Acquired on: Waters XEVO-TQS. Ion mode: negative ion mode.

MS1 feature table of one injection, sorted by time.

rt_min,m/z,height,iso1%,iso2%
6.12,208.192,2.3e6,-,-
6.12,175.029,2.2e6,-,-
6.12,326.305,1.6e6,-,-
6.17,324.641,3.8e6,-,-
6.17,207.552,3.6e6,-,-
6.17,146.987,3.0e6,-,-
6.17,296.346,3.0e6,-,-
6.17,147.051,2.9e6,-,-
6.17,147.115,2.8e6,-,-
6.17,293.017,2.6e6,-,-
6.17,207.424,2.4e6,-,-
6.17,146.539,1.8e6,-,-
6.17,201.214,1.4e6,-,-
6.17,172.980,1.4e6,-,-
6.17,325.857,1.2e6,-,-
6.21,324.961,6.7e6,-,-
6.21,255.630,3.2e6,-,-
6.21,206.271,2.9e6,-,-
6.21,312.158,2.8e6,-,-
6.21,301.851,2.3e6,-,-
6.21,312.094,2.3e6,-,-
6.21,115.360,2.2e6,-,-
6.21,256.462,2.1e6,-,-
6.21,146.795,2.1e6,-,-
6.21,146.667,1.6e6,-,-
6.21,301.467,1.4e6,-,-
6.21,175.157,1.4e6,-,-
6.21,136.744,1.2e6,-,-
6.26,294.361,3.7e6,-,-
6.26,312.350,3.4e6,-,-
6.26,294.681,3.4e6,-,-
6.26,294.809,3.3e6,-,-
6.26,292.889,3.3e6,-,-
6.26,294.553,3.0e6,-,-
6.26,174.773,2.2e6,-,-
6.26,296.538,2.1e6,-,-
6.26,172.788,2.1e6,-,-
6.26,325.601,1.9e6,-,-
6.26,305.564,1.8e6,-,-
6.26,284.502,1.8e6,-,-
6.26,252.941,1.8e6,-,-
6.26,314.782,1.7e6,-,-
6.26,305.820,1.6e6,-,-
6.26,305.500,1.6e6,-,-
6.26,299.226,1.5e6,-,-
6.26,314.975,1.5e6,-,-
6.30,205.503,9.1e6,-,-
6.30,296.858,3.3e6,-,-
6.30,303.259,2.2e6,-,-
6.30,301.787,1.9e6,-,-
6.30,174.965,1.8e6,-,-
6.30,94.488,1.6e6,-,-
6.30,255.886,1.6e6,-,-
6.30,127.845,1.4e6,-,-
6.34,205.375,7.9e6,-,-
6.34,61.963,4.7e6,-,-
6.34,203.262,4.4e6,-,-
6.34,296.922,3.8e6,-,-
6.34,61.579,3.7e6,-,-
6.34,61.515,3.6e6,-,-
6.34,292.825,3.2e6,-,-
6.34,208.128,3.1e6,-,-
6.34,296.730,3.0e6,-,-
6.34,303.772,2.6e6,-,-
6.34,294.233,2.2e6,-,-
6.34,62.283,2.1e6,-,-
6.39,146.923,3.6e6,-,-
6.39,477.763,2.5e6,-,-
6.39,297.370,2.2e6,-,-
6.39,338.597,2.2e6,-,-
6.39,178.486,2.0e6,-,-
6.43,303.579,3.5e6,-,-
6.43,314.398,2.7e6,-,-
6.43,61.451,2.6e6,-,-
6.43,314.718,2.5e6,-,-
6.43,303.964,2.2e6,-,-
6.43,314.847,1.8e6,-,-
6.43,294.169,1.5e6,-,-
6.48,62.027,5.8e6,-,-
6.48,61.707,3.4e6,-,-
6.48,294.297,2.9e6,-,-
6.48,449.789,2.9e6,-,-
6.48,294.745,2.8e6,-,-
6.48,297.242,2.3e6,-,-
6.48,120.866,1.1e6,-,-
6.52,62.091,4.6e6,-,-
6.52,295.001,3.4e6,-,-
6.52,303.900,2.6e6,-,-
6.52,120.738,2.0e6,-,-
6.52,298.906,1.8e6,-,-
6.52,301.403,1.8e6,-,-
6.52,136.936,1.6e6,-,-
6.56,314.526,1.9e6,-,-
6.56,127.781,1.9e6,-,-
6.56,253.005,1.3e6,-,-
6.61,338.725,4.5e6,-,-
6.61,311.454,3.8e6,-,-
6.61,125.348,2.9e6,-,-
6.61,292.953,2.6e6,-,-
6.61,339.493,2.1e6,-,-
